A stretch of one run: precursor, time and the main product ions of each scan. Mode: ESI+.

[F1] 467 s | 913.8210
153.053 / 25.1
191.104 / 6.4
193.156 / 7.7
257.228 / 15.5
273.217 / 9.5
275.235 / 9.2
409.272 / 23.8
427.283 / 100.0
428.287 / 31.8
429.288 / 7.6
469.289 / 6.4
487.292 / 6.2
897.453 / 6.3
899.473 / 7.1

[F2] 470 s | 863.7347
187.071 / 45.9
237.116 / 52.5
257.228 / 61.7
271.205 / 43.3
273.217 / 66.7
288.938 / 47.5
294.932 / 47.5
297.044 / 43.3
573.251 / 45.9
574.278 / 43.3
587.270 / 55.8
588.268 / 54.2
589.280 / 55.0
861.486 / 100.0

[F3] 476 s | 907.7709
254.200 / 38.0
273.221 / 100.0
274.227 / 34.6
315.052 / 45.7
559.265 / 71.6
562.281 / 35.1
569.251 / 49.0
569.293 / 46.6
571.258 / 66.3
587.266 / 35.6
589.274 / 62.5
833.499 / 37.5
861.498 / 65.4
905.512 / 93.7

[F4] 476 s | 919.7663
137.132 / 59.1
315.246 / 57.2
369.002 / 48.6
411.205 / 51.4
447.249 / 82.0
465.270 / 81.0
481.246 / 47.6
493.258 / 100.0
494.250 / 61.0
495.271 / 85.7
561.264 / 53.3
665.055 / 60.0
789.977 / 76.2
905.536 / 63.8

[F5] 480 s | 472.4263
197.038 / 29.3
224.132 / 24.3
260.909 / 26.0
391.724 / 29.3
412.275 / 100.0
413.297 / 51.4
430.216 / 32.0
432.220 / 28.2
436.246 / 27.6
439.285 / 24.9
448.731 / 34.8
465.775 / 34.8
466.269 / 24.9
470.300 / 27.1

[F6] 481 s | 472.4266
100.987 / 36.7
105.917 / 38.1
137.011 / 37.4
149.062 / 38.8
209.802 / 36.7
259.138 / 34.7
375.246 / 34.0
381.264 / 34.7
406.230 / 34.0
412.281 / 100.0
413.282 / 89.1
442.783 / 40.1
452.254 / 32.6
455.263 / 40.8

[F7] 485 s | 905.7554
218.170 / 47.2
226.954 / 42.4
257.223 / 60.8
282.968 / 41.6
287.063 / 48.0
425.273 / 48.8
470.296 / 46.4
512.250 / 44.0
561.291 / 48.0
585.313 / 48.0
596.676 / 41.6
863.505 / 44.0
885.474 / 42.4
903.495 / 100.0

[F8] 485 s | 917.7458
123.117 / 46.7
145.095 / 44.8
161.133 / 49.5
226.950 / 50.5
243.942 / 44.8
261.189 / 51.4
275.240 / 43.8
276.238 / 46.7
370.218 / 50.5
447.247 / 100.0
448.254 / 57.1
469.257 / 50.5
557.251 / 50.5
875.505 / 48.6

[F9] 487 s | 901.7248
152.051 / 65.9
153.054 / 95.6
225.039 / 64.8
245.130 / 63.7
275.234 / 60.4
465.276 / 61.5
625.289 / 83.5
861.530 / 65.9
865.470 / 85.7
865.539 / 61.5
883.481 / 86.8
885.551 / 63.7
886.509 / 63.7
899.527 / 100.0

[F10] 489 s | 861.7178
109.111 / 71.5
167.144 / 84.4
226.954 / 77.9
245.087 / 70.1
257.222 / 77.9
273.221 / 94.8
301.070 / 75.4
307.159 / 74.0
573.240 / 85.7
573.281 / 83.1
587.267 / 100.0
592.285 / 92.3
847.521 / 92.3
859.532 / 87.1

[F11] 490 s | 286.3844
109.068 / 28.6
121.160 / 31.7
127.146 / 24.2
144.102 / 25.5
163.143 / 29.8
203.970 / 35.4
215.055 / 29.8
220.929 / 26.7
228.236 / 22.4
229.105 / 29.8
261.071 / 23.0
262.929 / 24.2
271.211 / 23.0
284.328 / 100.0

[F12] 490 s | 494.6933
158.971 / 58.1
213.075 / 59.3
226.953 / 100.0
270.314 / 62.8
271.113 / 61.6
288.922 / 51.2
305.126 / 51.2
396.208 / 51.2
407.194 / 69.8
412.229 / 54.7
455.243 / 61.6
455.748 / 55.8
462.292 / 67.4
472.248 / 62.8

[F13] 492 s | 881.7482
137.098 / 28.7
159.122 / 30.2
255.214 / 29.7
257.230 / 38.6
272.231 / 30.2
273.235 / 34.2
300.076 / 33.2
573.284 / 42.1
609.297 / 33.2
611.265 / 100.0
612.262 / 44.6
863.497 / 42.1
864.506 / 33.7
879.528 / 34.6

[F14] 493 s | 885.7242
135.110 / 20.3
139.040 / 21.0
164.038 / 22.1
255.211 / 20.7
428.299 / 21.4
441.267 / 41.3
547.309 / 25.7
549.290 / 21.0
571.257 / 31.5
611.261 / 100.0
612.266 / 80.5
613.271 / 25.0
867.519 / 21.4
883.528 / 26.1

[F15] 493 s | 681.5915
162.024 / 73.2
169.092 / 71.8
176.026 / 69.0
291.215 / 67.6
331.231 / 77.5
439.840 / 70.4
451.256 / 77.5
485.183 / 85.9
569.810 / 70.4
600.385 / 70.4
603.374 / 100.0
621.409 / 98.6
622.397 / 84.5
663.450 / 77.5

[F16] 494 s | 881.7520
225.103 / 24.9
248.798 / 18.7
255.214 / 26.9
273.224 / 53.8
407.255 / 22.5
425.269 / 29.5
611.269 / 100.0
612.259 / 27.2
613.249 / 28.1
613.285 / 18.4
863.496 / 61.7
866.504 / 18.4
878.537 / 19.3
879.488 / 19.3

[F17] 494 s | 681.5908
449.283 / 30.8
450.280 / 20.2
451.250 / 19.9
467.294 / 36.0
527.318 / 23.3
528.314 / 25.3
547.335 / 20.2
589.348 / 20.9
603.377 / 100.0
604.376 / 36.3
621.389 / 60.3
622.392 / 30.8
629.211 / 20.5
663.402 / 20.9

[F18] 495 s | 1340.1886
162.132 / 2.3
207.105 / 2.1
371.161 / 2.5
527.316 / 3.2
528.312 / 2.6
604.378 / 2.6
670.346 / 2.9
681.411 / 100.0
682.417 / 63.4
683.418 / 15.1
683.613 / 2.6
684.425 / 2.5
686.441 / 2.2
1175.708 / 3.3

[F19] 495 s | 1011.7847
205.156 / 7.1
226.962 / 7.4
315.218 / 8.1
527.306 / 22.2
639.303 / 7.6
663.398 / 9.0
667.839 / 7.7
681.413 / 100.0
681.908 / 47.6
682.417 / 67.1
682.897 / 8.0
683.430 / 8.4
841.433 / 7.1
851.436 / 8.4

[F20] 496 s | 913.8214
227.067 / 35.7
255.210 / 36.9
258.236 / 35.3
265.108 / 60.6
273.221 / 58.9
345.095 / 100.0
363.107 / 40.3
425.266 / 86.3
425.313 / 46.1
426.267 / 48.6
471.275 / 40.7
573.286 / 39.0
895.583 / 46.1
911.548 / 44.4

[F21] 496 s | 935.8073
273.218 / 30.3
283.186 / 16.8
447.250 / 32.1
465.299 / 22.5
484.285 / 15.9
507.278 / 19.5
657.295 / 24.6
658.302 / 15.9
681.417 / 24.0
683.412 / 16.5
893.527 / 15.3
915.544 / 18.3
933.549 / 100.0
933.651 / 15.9

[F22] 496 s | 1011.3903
283.947 / 9.1
434.876 / 8.2
641.423 / 11.7
669.203 / 9.1
679.444 / 14.9
681.416 / 100.0
681.909 / 68.2
682.416 / 53.1
682.469 / 17.1
682.918 / 18.7
683.422 / 41.0
742.355 / 9.4
972.659 / 8.3
1009.503 / 11.0

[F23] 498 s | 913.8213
255.206 / 48.5
257.225 / 100.0
266.109 / 54.6
273.223 / 59.2
299.059 / 54.6
345.093 / 78.4
425.272 / 48.5
426.276 / 67.7
539.335 / 50.7
581.290 / 52.3
875.517 / 54.6
895.575 / 79.2
896.580 / 63.1
911.567 / 83.1

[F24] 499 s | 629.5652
159.003 / 39.5
165.018 / 47.4
213.077 / 39.5
235.098 / 46.5
240.878 / 39.5
294.234 / 53.5
331.115 / 43.0
359.066 / 42.1
497.286 / 95.7
497.326 / 83.3
498.295 / 100.0
515.330 / 58.8
557.358 / 41.2
626.622 / 44.7

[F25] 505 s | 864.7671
255.278 / 15.6
256.281 / 12.7
257.293 / 20.8
273.292 / 43.1
316.158 / 10.7
441.379 / 17.3
548.444 / 21.4
553.400 / 14.8
561.428 / 11.8
572.447 / 17.1
590.464 / 57.1
591.462 / 40.1
861.712 / 12.0
864.760 / 100.0

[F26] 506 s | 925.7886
189.210 / 34.0
257.299 / 37.0
470.426 / 33.2
494.681 / 23.8
587.391 / 29.8
885.715 / 41.9
886.759 / 27.5
887.734 / 56.6
888.721 / 34.7
921.759 / 24.9
922.239 / 100.0
923.230 / 25.3
923.819 / 29.4
925.777 / 53.6

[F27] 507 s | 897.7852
155.146 / 39.3
251.217 / 100.0
331.249 / 86.9
332.255 / 38.8
441.486 / 48.0
507.536 / 62.4
525.584 / 40.6
573.581 / 39.7
605.616 / 56.3
606.615 / 59.8
863.979 / 39.3
879.982 / 51.5
880.987 / 46.3
895.985 / 56.3

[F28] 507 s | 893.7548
161.210 / 43.2
177.216 / 35.7
219.173 / 39.0
251.219 / 85.4
299.208 / 46.9
331.248 / 62.0
349.267 / 44.6
430.521 / 34.7
457.529 / 44.1
507.529 / 55.4
573.580 / 40.4
605.620 / 100.0
781.908 / 36.6
879.990 / 40.8

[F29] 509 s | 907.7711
158.114 / 18.5
181.148 / 22.1
425.485 / 21.5
437.503 / 29.2
454.498 / 21.8
589.582 / 22.1
617.624 / 22.1
631.611 / 20.5
845.944 / 16.4
861.951 / 27.8
863.968 / 30.2
872.384 / 18.8
890.935 / 20.1
905.974 / 100.0

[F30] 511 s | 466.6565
163.188 / 5.5
168.080 / 4.6
233.262 / 4.7
328.738 / 5.0
373.808 / 4.5
380.303 / 4.8
421.392 / 5.6
425.351 / 6.5
431.026 / 5.6
448.403 / 9.6
448.908 / 7.2
463.400 / 4.6
463.881 / 9.4
466.652 / 100.0

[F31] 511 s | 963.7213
138.143 / 48.4
230.263 / 51.6
449.378 / 63.1
539.471 / 50.5
689.413 / 100.0
758.344 / 48.4
827.106 / 51.6
885.180 / 50.5
905.791 / 54.7
920.748 / 65.3
921.783 / 73.7
959.874 / 58.9
960.763 / 61.0
961.761 / 64.2

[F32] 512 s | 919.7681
161.173 / 43.6
312.128 / 40.5
317.995 / 42.9
447.366 / 87.3
479.408 / 41.3
492.370 / 100.0
493.368 / 65.1
854.776 / 40.5
875.727 / 42.1
876.192 / 45.2
886.721 / 63.5
915.855 / 48.4
916.801 / 50.0
917.747 / 57.9

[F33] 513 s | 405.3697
127.037 / 14.4
135.009 / 3.9
153.018 / 100.0
154.020 / 9.4
166.168 / 3.9
169.048 / 9.5
237.221 / 9.1
251.229 / 3.9
253.253 / 5.6
348.694 / 4.8
387.252 / 6.1
388.251 / 6.3
390.760 / 4.2
403.354 / 4.3

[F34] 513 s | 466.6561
147.113 / 81.0
151.073 / 91.4
211.040 / 93.1
221.075 / 82.8
271.060 / 81.0
285.888 / 81.0
286.871 / 79.3
385.011 / 81.0
398.738 / 89.6
408.254 / 86.2
422.688 / 84.5
448.786 / 81.0
463.772 / 100.0
464.295 / 89.6

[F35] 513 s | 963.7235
149.089 / 39.3
388.254 / 36.1
389.267 / 39.3
439.264 / 50.0
469.287 / 36.1
661.304 / 35.3
673.931 / 36.1
689.234 / 100.0
690.311 / 37.7
922.540 / 41.0
930.299 / 49.2
937.523 / 36.1
938.455 / 36.9
961.510 / 45.9

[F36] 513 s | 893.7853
185.027 / 54.0
275.237 / 54.0
367.192 / 58.6
367.231 / 54.0
391.232 / 97.7
401.198 / 69.0
416.148 / 69.0
467.258 / 63.2
544.278 / 55.2
593.347 / 54.0
712.894 / 54.0
821.871 / 58.6
849.543 / 100.0
891.524 / 62.1

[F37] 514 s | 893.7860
145.097 / 61.9
187.148 / 75.3
199.113 / 61.9
201.160 / 55.7
407.257 / 55.7
419.809 / 53.6
422.267 / 79.4
449.300 / 60.9
468.248 / 61.9
559.304 / 56.7
615.287 / 53.6
641.246 / 57.8
849.562 / 100.0
889.531 / 65.0

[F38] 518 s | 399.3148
157.080 / 74.5
180.981 / 68.6
197.072 / 72.6
242.291 / 86.3
256.060 / 90.2
262.857 / 82.4
265.967 / 86.3
266.951 / 74.5
266.984 / 78.5
271.161 / 100.0
278.106 / 80.4
283.263 / 80.4
325.205 / 72.6
357.150 / 88.2

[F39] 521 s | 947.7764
235.147 / 54.9
426.272 / 76.1
447.262 / 66.4
448.254 / 69.0
509.278 / 51.3
523.257 / 48.7
675.311 / 62.8
904.500 / 100.0
905.511 / 68.2
906.521 / 81.4
907.532 / 60.2
922.656 / 54.0
932.546 / 70.8
945.515 / 76.1

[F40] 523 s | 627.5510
137.023 / 39.3
208.936 / 40.0
239.093 / 32.1
377.138 / 35.0
431.315 / 38.6
479.515 / 41.4
495.272 / 100.0
496.267 / 64.3
497.283 / 33.6
513.313 / 53.6
557.387 / 32.9
596.346 / 35.0
598.325 / 32.9
624.387 / 33.6

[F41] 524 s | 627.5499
144.992 / 15.7
220.948 / 15.1
270.978 / 14.2
294.078 / 16.2
313.215 / 14.5
485.358 / 14.2
492.892 / 19.1
495.269 / 100.0
496.278 / 55.3
497.283 / 15.4
513.308 / 40.2
553.348 / 20.5
573.526 / 14.2
624.391 / 20.8

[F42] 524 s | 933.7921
243.942 / 38.7
271.080 / 25.4
273.225 / 37.3
337.144 / 24.9
427.306 / 25.8
448.247 / 26.3
463.250 / 44.5
491.232 / 24.4
614.317 / 40.7
657.293 / 29.2
883.498 / 24.9
889.521 / 26.8
894.557 / 26.8
931.532 / 100.0

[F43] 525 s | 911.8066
219.062 / 51.0
265.104 / 89.0
273.220 / 44.0
299.053 / 46.0
345.099 / 48.4
346.093 / 26.4
425.270 / 27.1
573.282 / 31.7
619.324 / 100.0
620.325 / 35.3
781.504 / 27.2
782.506 / 30.5
893.552 / 49.4
894.552 / 28.6

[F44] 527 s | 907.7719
265.105 / 100.0
273.220 / 73.6
274.228 / 35.1
285.038 / 39.1
299.053 / 55.0
345.094 / 59.2
555.269 / 25.5
559.266 / 25.5
561.280 / 26.4
569.253 / 27.9
573.279 / 41.5
619.319 / 67.0
833.490 / 26.4
893.548 / 51.7

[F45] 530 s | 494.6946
222.995 / 24.7
288.921 / 45.1
316.658 / 26.8
341.098 / 26.0
362.927 / 27.2
369.094 / 23.8
373.203 / 23.8
426.269 / 32.3
455.323 / 28.1
475.265 / 46.4
475.749 / 37.5
484.268 / 83.8
484.766 / 100.0
485.269 / 49.4

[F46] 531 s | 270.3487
123.951 / 100.0
128.945 / 88.4
187.144 / 84.6
202.076 / 75.0
260.871 / 82.7

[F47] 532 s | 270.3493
139.113 / 73.8
145.054 / 88.5
167.170 / 65.5
169.043 / 83.6
175.159 / 62.3
199.999 / 100.0
205.864 / 62.3
231.942 / 95.1
251.200 / 80.3

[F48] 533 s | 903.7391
288.927 / 73.7
319.232 / 69.7
345.285 / 50.5
449.262 / 100.0
585.298 / 63.6
817.490 / 52.5
855.552 / 51.5
859.515 / 75.7
860.510 / 57.6
881.544 / 59.6
882.547 / 66.7
899.601 / 52.5
900.537 / 55.6
901.516 / 67.7

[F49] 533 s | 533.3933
123.082 / 24.0
135.120 / 28.9
147.123 / 24.8
359.882 / 20.3
380.154 / 21.5
472.261 / 22.0
476.264 / 28.9
487.241 / 27.2
489.276 / 23.6
505.239 / 22.0
515.242 / 100.0
516.252 / 34.6
517.242 / 34.6
531.347 / 25.2

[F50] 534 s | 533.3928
119.087 / 26.9
120.089 / 21.3
284.296 / 18.8
471.253 / 18.8
472.228 / 19.8
482.217 / 18.8
500.216 / 23.8
500.284 / 22.2
505.253 / 21.0
515.247 / 100.0
516.245 / 38.9
517.255 / 21.3
531.292 / 29.6
533.386 / 19.4

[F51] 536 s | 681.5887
145.107 / 72.1
169.103 / 67.4
295.181 / 57.0
326.183 / 53.5
327.196 / 55.8
341.197 / 53.5
352.215 / 61.6
369.217 / 54.7
397.214 / 70.9
435.259 / 55.8
527.306 / 100.0
622.391 / 94.2
631.325 / 54.7
663.397 / 82.6

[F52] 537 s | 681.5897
109.103 / 58.3
135.120 / 58.3
185.137 / 67.1
231.103 / 65.8
237.159 / 60.8
248.140 / 73.4
335.181 / 59.5
365.173 / 64.6
511.286 / 73.4
527.312 / 81.0
586.663 / 70.9
602.626 / 70.9
603.390 / 100.0
604.406 / 72.2

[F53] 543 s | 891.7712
135.078 / 43.3
405.250 / 35.6
419.250 / 36.1
449.263 / 29.4
450.271 / 36.1
493.259 / 31.7
571.281 / 32.2
616.308 / 29.4
847.539 / 100.0
848.553 / 54.4
887.476 / 33.9
888.502 / 62.8
889.492 / 63.9
889.533 / 40.6

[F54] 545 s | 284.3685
88.072 / 87.3
130.118 / 80.0
146.094 / 65.4
152.990 / 65.4
173.129 / 69.1
184.171 / 94.5
185.158 / 85.4
186.003 / 63.6
209.112 / 83.6
214.131 / 89.1
263.081 / 100.0
265.251 / 78.2
269.298 / 94.5
282.270 / 69.1

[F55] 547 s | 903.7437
226.947 / 100.0
318.111 / 35.9
407.254 / 35.3
430.915 / 39.7
435.244 / 46.1
451.243 / 64.7
457.253 / 35.9
479.266 / 41.0
575.334 / 33.3
633.296 / 64.7
766.198 / 37.8
861.531 / 33.3
863.539 / 37.8
864.583 / 39.7

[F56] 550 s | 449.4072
123.117 / 8.0
153.018 / 26.9
167.083 / 8.0
193.049 / 100.0
195.033 / 13.9
226.949 / 9.3
239.237 / 9.8
240.238 / 11.5
323.271 / 13.9
350.235 / 7.7
381.297 / 9.0
398.238 / 8.6
431.278 / 13.6
446.783 / 7.7

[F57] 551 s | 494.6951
119.081 / 57.5
131.064 / 57.5
226.952 / 100.0
243.285 / 57.5
270.310 / 56.2
328.724 / 71.3
359.259 / 60.0
424.351 / 97.5
453.244 / 62.5
456.136 / 58.7
463.256 / 81.2
481.805 / 73.7
492.538 / 73.7
492.815 / 60.0

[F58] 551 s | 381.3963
109.098 / 100.0
116.965 / 33.1
127.110 / 21.2
164.140 / 20.6
226.950 / 19.6
231.167 / 21.2
255.067 / 20.6
269.238 / 20.1
315.190 / 22.3
323.178 / 19.6
339.292 / 24.5
365.311 / 27.7
379.182 / 17.4

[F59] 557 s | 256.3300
98.095 / 77.6
111.118 / 85.7
158.071 / 100.0
170.191 / 93.9
214.193 / 69.4
239.256 / 81.6

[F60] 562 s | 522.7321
185.133 / 58.7
224.248 / 55.0
268.305 / 80.0
270.311 / 58.7
273.213 / 72.5
275.233 / 60.0
327.815 / 58.7
388.840 / 100.0
410.988 / 57.5
471.941 / 77.5
482.233 / 71.3
485.787 / 56.3
492.772 / 62.5
494.235 / 62.5

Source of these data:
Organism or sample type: Cyanobacteria
Mass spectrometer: maXis
Preparation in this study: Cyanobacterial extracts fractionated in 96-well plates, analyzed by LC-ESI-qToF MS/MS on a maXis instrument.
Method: LC-ESI-qToF MS/MS, maXis
Dataset: Cyanobacteria
Accession: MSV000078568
